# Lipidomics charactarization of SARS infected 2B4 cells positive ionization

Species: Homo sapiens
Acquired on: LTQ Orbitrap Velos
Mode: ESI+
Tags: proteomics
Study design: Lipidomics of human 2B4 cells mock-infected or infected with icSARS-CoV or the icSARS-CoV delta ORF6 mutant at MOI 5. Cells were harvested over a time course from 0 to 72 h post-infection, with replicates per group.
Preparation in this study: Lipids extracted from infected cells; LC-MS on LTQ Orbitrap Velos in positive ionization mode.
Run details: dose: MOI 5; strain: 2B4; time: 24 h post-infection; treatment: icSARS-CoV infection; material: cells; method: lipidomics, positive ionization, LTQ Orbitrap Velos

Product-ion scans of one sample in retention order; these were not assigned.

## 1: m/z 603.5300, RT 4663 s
<pre>
135.0224, 4
137.1321, 3
149.1622, 4
153.1341, 1
161.1869, 1
163.1755, 5
165.1671, 1
181.1549, 2
205.1438, 2
219.2677, 2
239.1790, 2
245.2042, 2
247.2864, 10
252.1807, 1
263.3134, 10
265.2439, 47
266.3066, 5
267.3302, 4
283.3216, 1
291.3175, 1
303.3641, 2
313.3498, 3
319.2357, 10
321.3194, 11
323.3663, 1
339.3073, 9
341.2760, 25
347.3154, 2
361.3340, 3
473.4360, 2
529.4798, 13
535.6797, 1
547.6392, 2
585.5104, 4
586.4796, 5
603.5370, 100
</pre>

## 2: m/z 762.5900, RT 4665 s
<pre>
184.0421, 100
185.0066, 16
186.0646, 8
285.1509, 1
378.2821, 4
385.2666, 4
449.5441, 1
475.4134, 1
496.3826, 1
506.4871, 1
524.3724, 2
577.6172, 18
578.5900, 2
621.5950, 5
640.2234, 1
719.5045, 2
727.7338, 2
744.9841, 1
745.8251, 2
</pre>

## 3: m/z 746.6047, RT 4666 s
<pre>
184.0035, 75
184.7938, 2
605.5894, 100
622.6385, 1
703.5027, 15
704.5069, 2
729.3762, 2
</pre>

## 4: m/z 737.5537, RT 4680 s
<pre>
187.0394, 8
245.1013, 6
261.1921, 10
263.2543, 100
264.3263, 5
301.2072, 6
319.2893, 5
343.3636, 7
361.2498, 5
455.3492, 6
457.2791, 7
473.3272, 13
475.3403, 12
484.2954, 5
485.7870, 6
494.3820, 5
519.2631, 10
561.8325, 5
565.6775, 10
610.5509, 4
611.6081, 5
613.6726, 21
625.5104, 5
639.4797, 9
652.2502, 13
663.4812, 26
664.5673, 6
665.3560, 6
677.3548, 5
681.7874, 6
682.6909, 5
692.4240, 9
695.4090, 5
696.3468, 11
719.5862, 15
720.6434, 11
</pre>

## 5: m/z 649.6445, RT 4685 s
<pre>
127.0771, 14
141.1297, 7
155.1787, 8
169.1570, 18
183.2312, 15
197.1711, 12
211.2235, 40
219.1222, 10
224.1234, 7
225.2207, 33
239.1848, 10
253.2097, 23
263.1642, 8
267.1655, 15
268.2335, 8
281.2156, 15
285.6938, 10
291.2942, 10
309.3315, 18
311.2792, 9
323.1836, 8
339.3224, 9
340.4005, 12
347.3527, 26
351.1060, 11
365.4364, 48
382.3428, 8
394.4019, 17
499.4393, 11
515.6772, 15
519.3854, 17
593.5075, 40
594.4050, 9
615.1990, 10
631.6075, 100
632.6775, 74
</pre>

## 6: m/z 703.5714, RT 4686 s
<pre>
166.0013, 1
184.0307, 100
184.8146, 2
339.3004, 2
340.3341, 5
364.3131, 15
365.2416, 12
391.4795, 3
463.2449, 1
497.1772, 1
568.9298, 1
591.4095, 2
605.6091, 2
609.3711, 1
651.5409, 1
685.5960, 18
686.6229, 4
696.4033, 2
</pre>

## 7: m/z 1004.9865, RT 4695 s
<pre>
532.0272, 20
559.9620, 9
605.4384, 40
607.5013, 22
655.6738, 17
659.8717, 10
673.5591, 13
697.3942, 10
717.8408, 37
721.5280, 13
731.4150, 9
760.5185, 12
816.1293, 13
842.3544, 24
869.7460, 26
887.6362, 34
892.8403, 18
904.5100, 43
909.8061, 13
918.5898, 23
919.5732, 46
920.5488, 9
947.5830, 33
970.1714, 36
986.7335, 13
987.9273, 100
</pre>

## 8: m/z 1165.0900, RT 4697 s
<pre>
487.7263, 1
560.6694, 1
617.3505, 2
626.0789, 3
752.4990, 1
843.8835, 3
861.9292, 3
862.9224, 61
863.9355, 94
864.9807, 2
865.6396, 2
889.8698, 10
890.9009, 65
891.9479, 100
892.8425, 3
909.6764, 4
932.5475, 1
973.5863, 1
995.1269, 2
1021.6735, 2
1080.1936, 2
1082.8884, 1
1086.3136, 5
1086.9376, 4
1121.2679, 3
</pre>

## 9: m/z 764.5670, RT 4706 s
<pre>
184.0475, 12
186.0364, 3
309.2682, 3
340.7911, 8
367.1951, 5
374.2901, 2
378.3088, 21
379.3036, 3
387.3867, 4
406.4645, 4
417.6733, 3
442.2709, 3
465.5682, 10
493.6763, 2
501.0587, 3
507.6906, 6
521.4295, 3
536.4440, 2
549.6318, 6
578.5608, 2
579.6071, 16
607.5507, 5
609.9163, 3
623.5778, 100
624.7449, 2
627.8120, 3
645.5885, 3
663.6346, 4
664.2350, 3
677.8224, 4
698.6360, 2
705.5211, 8
708.7808, 2
721.6837, 4
746.7764, 22
747.8099, 27
</pre>

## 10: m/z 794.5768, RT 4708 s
<pre>
184.1110, 79
185.0499, 4
195.1900, 3
264.3050, 5
361.2566, 3
437.2659, 3
438.3375, 4
441.2922, 3
457.3035, 11
459.3843, 10
464.3068, 5
495.5098, 18
510.1609, 6
521.5200, 23
523.4992, 73
526.5942, 5
535.5181, 17
537.6675, 6
549.5977, 41
551.4986, 14
577.6891, 9
611.5892, 6
617.0160, 4
621.6042, 3
622.6658, 6
641.0950, 3
647.9764, 3
648.7892, 3
653.6890, 100
734.7855, 7
735.5889, 37
736.2059, 5
751.6343, 4
776.5345, 13
777.7137, 21
785.5385, 4
</pre>

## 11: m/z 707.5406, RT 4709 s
<pre>
184.0306, 100
185.1163, 25
186.2404, 3
312.3746, 2
333.2595, 1
359.3586, 2
361.2820, 2
419.2115, 3
423.4654, 1
425.7465, 3
441.2823, 1
447.1860, 2
448.2467, 3
451.4332, 3
470.0206, 2
512.1296, 3
514.3155, 1
555.5679, 3
561.5669, 2
564.2627, 1
566.7559, 2
567.3839, 2
580.6627, 5
581.5377, 3
592.5293, 8
602.5202, 1
606.5640, 4
620.2529, 1
637.4998, 2
648.0936, 1
651.7418, 3
672.1957, 2
673.8421, 4
689.8184, 8
690.8825, 2
698.7460, 2
</pre>

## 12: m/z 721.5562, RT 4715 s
<pre>
184.0676, 100
185.1205, 12
252.1989, 5
311.3403, 4
341.2172, 2
365.1698, 4
403.4229, 3
436.4575, 7
455.4088, 3
467.4196, 2
469.2604, 9
470.4206, 5
484.7144, 3
506.4681, 4
523.4319, 4
541.5693, 4
563.5814, 3
580.5513, 12
581.6830, 5
587.3813, 5
592.2227, 9
595.3810, 95
596.3599, 8
597.6055, 37
606.5026, 56
607.5715, 4
623.4821, 3
636.2752, 3
637.3805, 3
643.8831, 5
661.5101, 37
663.2848, 3
703.6774, 6
704.5380, 58
705.4244, 7
709.9495, 5
</pre>

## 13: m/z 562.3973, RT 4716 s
<pre>
125.0875, 3
147.1131, 3
232.1945, 4
259.1867, 6
274.3292, 2
278.3364, 7
279.2942, 15
281.0153, 8
300.2992, 2
311.3493, 4
316.2115, 6
320.2594, 6
357.2412, 4
367.3613, 4
386.2177, 4
392.4843, 3
397.2620, 9
401.3861, 5
406.4258, 10
419.2194, 3
431.2724, 5
446.4757, 4
449.5154, 6
456.0945, 11
457.3177, 5
462.6791, 4
475.0683, 4
477.3576, 9
488.3143, 7
495.3334, 6
502.3735, 5
504.2692, 4
527.2932, 15
534.9752, 8
544.5738, 100
545.4445, 35
</pre>

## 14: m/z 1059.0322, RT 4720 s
<pre>
355.4405, 44
433.4452, 19
553.5175, 25
600.5991, 43
629.5218, 53
666.0002, 44
675.7050, 18
681.9713, 81
703.9434, 31
730.5322, 23
748.5489, 17
760.0337, 28
777.0615, 41
847.8474, 100
864.9731, 63
923.8444, 98
942.0593, 36
957.4922, 15
958.6115, 49
974.5757, 35
1026.8292, 25
1040.7427, 42
1041.4144, 29
</pre>

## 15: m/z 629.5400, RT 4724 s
<pre>
145.1402, 2
147.1490, 2
159.1365, 2
161.1586, 2
163.1855, 3
173.1260, 5
175.1425, 3
177.0383, 2
187.1494, 3
188.9481, 2
203.1408, 3
204.2005, 2
205.2070, 2
215.2171, 2
229.1776, 1
243.1884, 1
264.2767, 2
267.2358, 3
271.3017, 9
285.2929, 2
287.2474, 2
289.1855, 6
327.3987, 2
339.3424, 3
341.2770, 100
342.3186, 39
343.3011, 23
344.3397, 2
345.2658, 26
346.3499, 2
395.4107, 2
464.4493, 1
555.6206, 2
573.8207, 2
611.4216, 3
612.5046, 5
</pre>

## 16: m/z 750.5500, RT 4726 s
<pre>
184.0437, 4
185.1571, 3
266.3334, 2
267.2861, 1
292.3359, 1
359.3558, 9
361.2595, 26
364.3334, 100
365.2847, 7
366.4017, 2
369.2982, 1
385.2722, 2
386.4655, 3
387.3273, 44
388.2474, 2
390.2582, 75
391.3872, 4
392.3017, 41
397.3552, 1
420.4827, 1
437.2233, 2
439.2899, 1
479.4450, 5
507.4641, 1
510.3730, 2
535.5573, 1
565.8003, 1
587.6874, 1
602.7056, 2
609.6811, 18
663.5192, 1
707.6227, 6
724.6740, 2
732.6220, 37
733.4323, 5
741.7964, 1
</pre>

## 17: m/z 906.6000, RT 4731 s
<pre>
184.0806, 10
267.0452, 8
282.2038, 5
287.0917, 18
288.0871, 8
457.5278, 6
551.5544, 15
577.6351, 18
579.6086, 17
598.6432, 8
599.4512, 6
600.4028, 7
604.5217, 9
605.6659, 100
606.7571, 28
607.6094, 85
608.6733, 18
624.6690, 16
625.5097, 8
626.6104, 6
632.7653, 13
633.8348, 47
646.6778, 28
650.5622, 10
652.5986, 6
660.9907, 9
721.5247, 10
727.5652, 6
736.8026, 8
770.6565, 9
818.5453, 8
819.7713, 9
821.6317, 72
884.4713, 14
888.8791, 8
889.8384, 23
</pre>

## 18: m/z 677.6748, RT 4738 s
<pre>
127.1217, 5
141.1637, 23
158.1801, 4
169.1400, 17
183.2115, 11
184.1757, 9
197.2063, 11
225.2220, 19
239.2982, 38
253.3111, 32
281.3081, 8
285.2566, 10
319.2090, 5
325.3039, 27
352.2762, 6
364.2647, 5
375.4650, 41
377.3674, 6
393.4713, 25
421.3593, 5
435.3547, 9
449.1581, 8
459.4701, 5
601.6824, 6
617.5422, 55
618.5794, 5
621.5106, 33
622.7137, 5
631.3762, 13
634.5326, 7
647.5392, 15
659.5633, 84
660.5397, 100
661.6041, 11
662.7880, 5
673.1870, 7
</pre>

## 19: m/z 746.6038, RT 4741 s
<pre>
184.0193, 82
185.0517, 3
386.3879, 1
434.3861, 1
603.5529, 1
605.5873, 100
606.6641, 4
648.5457, 1
649.6398, 1
703.4896, 21
704.5688, 4
728.2942, 3
729.3111, 3
</pre>

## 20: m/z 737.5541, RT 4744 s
<pre>
184.0753, 6
185.1151, 6
193.0874, 4
203.2284, 6
245.1955, 5
263.2513, 100
265.1994, 7
319.2933, 4
333.8011, 6
369.3757, 7
377.2964, 5
389.1191, 9
455.3270, 9
465.3484, 24
475.4543, 17
496.0063, 5
519.4633, 13
529.5847, 11
531.4681, 4
566.6255, 6
591.6501, 24
595.7449, 6
601.6730, 31
604.7277, 5
605.7660, 7
608.5667, 5
613.6364, 20
614.2594, 5
625.5397, 13
663.5814, 42
677.1617, 9
695.5447, 8
718.7410, 10
719.8704, 13
720.7333, 8
728.4446, 6
</pre>

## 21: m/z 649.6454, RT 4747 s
<pre>
169.1305, 4
177.1512, 3
197.1844, 6
211.1698, 4
221.1635, 5
239.0934, 8
239.9534, 4
247.3027, 2
253.3090, 4
265.3273, 3
309.0753, 9
319.3499, 3
335.3566, 4
339.2585, 4
340.0399, 4
347.2677, 3
363.4133, 2
365.4107, 4
367.4072, 4
375.3904, 12
376.4230, 3
393.4416, 13
485.5787, 2
515.7812, 4
519.2034, 4
534.3761, 2
535.6865, 2
562.2952, 2
592.5863, 3
593.4365, 11
607.6700, 2
619.8774, 3
620.7576, 4
631.6983, 40
632.7971, 28
649.6516, 100
</pre>

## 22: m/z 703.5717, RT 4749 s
<pre>
184.0375, 100
339.2597, 1
340.3324, 2
364.3383, 14
365.3156, 19
425.2698, 1
447.4451, 1
540.7125, 1
578.6616, 1
605.5396, 3
685.6431, 30
686.5663, 1
695.1639, 5
696.0099, 1
</pre>

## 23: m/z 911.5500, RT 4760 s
<pre>
282.9958, 30
284.0605, 2
288.2560, 1
341.2421, 2
367.3195, 1
443.4595, 1
509.3416, 1
571.5263, 1
626.5995, 2
627.5997, 3
629.5966, 22
649.6309, 6
650.6165, 12
651.5853, 100
652.6752, 2
653.8972, 2
669.6577, 4
851.5143, 1
</pre>

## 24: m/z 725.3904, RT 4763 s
<pre>
251.2335, 4
266.2163, 2
319.2065, 3
339.9786, 14
351.3414, 42
361.2755, 30
362.3267, 41
363.2859, 4
364.2376, 94
365.2485, 100
387.3352, 2
475.4199, 3
519.3910, 4
531.3986, 3
542.6127, 6
569.0230, 2
584.8190, 2
589.2606, 5
591.0298, 3
599.4943, 3
601.6536, 8
602.6127, 3
605.6611, 7
613.4900, 2
618.6306, 2
627.7015, 10
628.3583, 2
665.4670, 5
666.5311, 94
667.5170, 4
681.6467, 2
682.5018, 15
688.9452, 2
707.6164, 54
708.4658, 32
717.0425, 4
</pre>

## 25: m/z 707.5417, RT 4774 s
<pre>
167.0557, 1
184.0123, 100
185.1249, 33
186.0269, 2
191.1369, 3
261.2155, 2
295.2722, 6
299.1693, 3
323.1776, 4
439.4003, 2
448.2244, 2
456.2581, 3
465.3539, 3
479.5402, 2
483.4516, 3
498.4568, 4
537.2705, 2
561.6309, 4
562.4620, 2
580.6313, 2
581.3253, 10
583.5648, 9
587.6852, 4
592.5291, 10
599.7673, 2
620.4449, 2
631.4026, 5
644.6994, 2
647.6867, 9
651.5181, 11
674.0754, 4
679.2838, 3
689.7205, 13
690.8126, 2
693.8983, 2
696.3003, 2
</pre>

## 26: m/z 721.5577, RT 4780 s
<pre>
182.9967, 3
184.0181, 100
185.1982, 12
219.1964, 2
292.3429, 1
318.2461, 2
321.7443, 2
352.3527, 2
381.1636, 4
384.4502, 2
445.5138, 5
462.4324, 2
469.4451, 5
514.5333, 3
523.5184, 3
570.8745, 3
580.5911, 7
581.4572, 3
582.6031, 2
588.4828, 5
591.8355, 3
592.6157, 2
595.4236, 79
596.5258, 6
597.5030, 18
598.1068, 3
606.3692, 82
624.6362, 4
636.1462, 1
661.5118, 49
662.4429, 4
663.1584, 2
687.2131, 3
691.5504, 2
704.3273, 57
705.1208, 6
</pre>

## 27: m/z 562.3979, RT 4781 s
<pre>
137.1247, 12
152.1938, 6
195.0936, 22
260.2638, 27
279.2975, 29
290.7660, 8
299.2887, 6
300.3051, 19
303.2100, 7
328.1657, 18
340.3454, 15
345.3402, 9
352.3888, 7
356.4253, 8
358.8669, 7
378.4306, 11
380.2487, 44
395.2656, 16
415.7726, 29
417.4549, 15
438.2080, 10
466.1991, 9
475.4679, 12
477.2884, 18
484.4515, 21
499.3657, 18
502.5114, 13
516.4461, 10
517.4296, 9
519.1891, 19
526.4569, 24
527.4017, 40
540.7236, 23
544.4630, 100
545.3517, 93
549.2772, 14
</pre>

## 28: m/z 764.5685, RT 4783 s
<pre>
184.0728, 23
185.0141, 2
186.0808, 5
252.1973, 4
267.1501, 3
272.1844, 3
337.2878, 3
373.4228, 2
378.3847, 18
387.2798, 6
392.2011, 4
466.5014, 3
476.3735, 2
493.4670, 16
507.4766, 15
508.2526, 3
509.0991, 5
510.3339, 3
519.4205, 4
521.6407, 6
524.4343, 2
544.3741, 3
547.3287, 5
565.2063, 4
575.6484, 3
579.6039, 4
605.6470, 9
613.1287, 3
623.5292, 100
624.2630, 3
640.7062, 3
677.3295, 4
677.9457, 6
705.6570, 6
721.5114, 6
746.9047, 24
</pre>

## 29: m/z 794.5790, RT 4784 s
<pre>
184.0681, 62
198.9837, 7
438.2297, 4
457.3483, 12
459.1810, 7
463.3288, 7
464.2560, 5
481.3586, 4
495.5479, 12
509.6010, 5
521.4958, 60
522.7111, 7
523.5502, 54
535.5423, 28
537.5402, 14
548.7968, 4
549.6019, 41
551.5150, 19
563.3798, 4
577.6202, 9
595.3199, 4
605.2410, 4
614.7253, 5
635.6392, 5
651.6421, 7
653.6163, 100
674.1817, 5
696.0251, 4
735.6049, 45
736.5844, 6
739.3913, 4
751.7678, 5
758.6980, 4
759.8101, 6
776.6849, 16
777.5975, 22
</pre>

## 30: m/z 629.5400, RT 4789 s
<pre>
131.1056, 1
145.1181, 4
149.1521, 1
159.1317, 2
161.1241, 2
163.1591, 2
173.1482, 2
189.2145, 3
201.1883, 1
203.2146, 2
205.2220, 2
215.1682, 1
217.1557, 1
229.2037, 2
243.2144, 1
247.2338, 2
249.1858, 2
267.3175, 6
269.2770, 2
271.3160, 9
289.2076, 9
309.2701, 1
327.2963, 4
339.4134, 2
341.3156, 100
342.2997, 43
343.3185, 22
345.3051, 25
346.2897, 4
395.3558, 2
537.5827, 2
555.6127, 3
573.6261, 2
594.2072, 1
612.1325, 4
612.7337, 1
</pre>

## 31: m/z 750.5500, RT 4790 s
<pre>
184.0400, 3
184.9711, 2
222.1015, 3
266.2382, 5
359.2659, 6
361.2587, 18
364.2742, 100
365.3298, 7
366.2390, 3
382.3559, 3
385.3405, 3
386.2792, 2
387.2804, 36
388.2411, 2
390.3385, 67
392.2769, 26
393.4204, 2
414.3701, 2
438.4830, 2
484.3745, 2
496.5351, 2
538.7620, 2
595.6245, 2
609.5901, 18
626.5633, 7
627.6646, 3
652.5116, 3
664.2669, 2
690.3769, 3
706.4427, 2
707.4662, 3
708.1498, 2
715.4600, 2
731.1103, 3
732.5722, 40
733.6561, 7
</pre>

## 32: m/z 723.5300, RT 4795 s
<pre>
231.1617, 2
237.2782, 2
239.2220, 4
249.1719, 7
270.2581, 3
285.2513, 2
307.8123, 3
327.9050, 6
341.3548, 2
353.1732, 2
359.3479, 7
360.3427, 5
362.2827, 6
364.3680, 22
365.2946, 11
386.4036, 3
424.2839, 2
499.4470, 3
577.8143, 6
580.5731, 4
596.3146, 4
597.5852, 4
599.5351, 100
600.3933, 2
603.5678, 3
608.3771, 6
611.6940, 3
622.6617, 3
625.7316, 10
627.3903, 2
663.5950, 2
664.5745, 9
670.4990, 2
681.5872, 4
706.4371, 29
708.8879, 3
</pre>

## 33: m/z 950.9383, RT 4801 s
<pre>
312.2808, 7
313.3619, 15
339.3650, 7
405.4178, 6
435.4116, 5
527.4271, 7
565.5834, 7
579.7086, 4
592.7770, 6
603.9459, 25
604.7560, 11
605.6808, 67
625.2987, 6
629.5162, 6
630.5677, 5
631.6532, 20
635.6740, 19
649.6349, 13
651.5149, 42
663.7467, 23
670.6307, 4
679.7068, 8
690.5760, 35
691.6554, 11
740.5663, 5
747.4960, 8
801.3677, 7
809.7642, 6
813.1447, 10
814.9329, 8
834.6019, 7
866.6902, 4
892.7669, 12
927.4399, 13
933.8591, 100
942.4215, 10
</pre>

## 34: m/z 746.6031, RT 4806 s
<pre>
184.0289, 90
386.1748, 1
482.3892, 1
603.6160, 1
605.5765, 100
606.5481, 3
622.6827, 2
623.5208, 2
649.4525, 1
703.4857, 14
704.5033, 2
716.3185, 2
728.9918, 4
729.8560, 2
</pre>

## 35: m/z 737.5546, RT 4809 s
<pre>
184.0934, 13
201.1600, 12
215.1165, 6
249.3148, 10
263.2814, 100
265.0574, 16
303.6823, 8
319.3062, 19
335.2824, 20
364.3393, 21
376.2603, 11
378.4227, 10
387.2883, 7
412.4114, 15
432.8785, 8
451.2450, 11
475.4072, 8
482.1545, 8
497.2544, 10
505.3116, 7
519.6102, 7
581.8922, 13
584.5211, 13
591.5835, 17
592.8391, 6
597.4860, 8
601.4168, 20
604.7841, 16
608.5384, 20
610.5848, 11
613.7819, 51
663.6240, 47
678.6299, 6
719.7713, 27
720.7391, 23
724.1727, 11
</pre>

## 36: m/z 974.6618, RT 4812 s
<pre>
217.2007, 12
283.1038, 37
293.2738, 29
299.3623, 16
303.1354, 12
368.0843, 15
509.4331, 19
606.4082, 37
613.6163, 14
617.4294, 23
625.4087, 8
627.5732, 100
629.7382, 30
646.5416, 11
648.4739, 18
649.6191, 33
655.6334, 61
657.3679, 14
689.8671, 20
690.8201, 14
703.7758, 21
714.5291, 43
764.8376, 18
773.8401, 8
777.4895, 9
791.9795, 17
812.4852, 21
813.8009, 10
825.8638, 15
829.9506, 35
892.6606, 20
929.7209, 17
956.6749, 48
972.9843, 25
</pre>

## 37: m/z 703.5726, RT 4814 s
<pre>
183.9900, 100
340.2795, 3
364.2555, 14
365.2162, 13
393.4024, 1
413.3008, 1
487.3672, 1
498.9851, 1
605.5903, 2
606.6973, 1
647.1669, 1
650.9811, 2
685.6683, 24
686.6666, 2
694.9948, 4
</pre>

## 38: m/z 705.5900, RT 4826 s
<pre>
183.9917, 100
185.0479, 4
453.3790, 2
579.4301, 19
580.5115, 5
607.5179, 2
620.6273, 1
677.6866, 1
687.6819, 10
</pre>

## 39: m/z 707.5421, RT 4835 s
<pre>
165.9830, 1
184.0012, 100
185.0901, 27
269.2629, 3
297.1288, 3
305.2806, 3
313.2378, 3
331.2881, 2
435.2585, 2
454.9636, 2
513.6930, 7
542.8564, 2
553.6401, 3
561.5797, 7
563.3097, 2
564.3405, 3
581.3848, 9
582.1211, 1
583.5798, 8
592.2863, 8
606.6155, 4
609.5751, 7
623.3511, 2
647.6080, 2
651.5448, 3
661.6558, 4
671.5311, 1
673.1896, 2
679.0721, 3
689.6082, 3
699.2957, 6
</pre>

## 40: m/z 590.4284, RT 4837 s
<pre>
195.2459, 1
247.1867, 2
251.2951, 2
263.3002, 2
276.1912, 2
280.2726, 1
291.1581, 3
308.3145, 3
309.2034, 1
314.2832, 1
328.2635, 2
340.3695, 3
387.1962, 1
391.1953, 1
418.3405, 2
423.4213, 1
446.4021, 2
478.4870, 1
485.0757, 4
487.3386, 2
501.1119, 1
529.6034, 9
531.5615, 3
534.0560, 5
555.3481, 3
571.9428, 2
572.8303, 17
573.5134, 100
574.4342, 4
578.2018, 2
582.0094, 3
</pre>
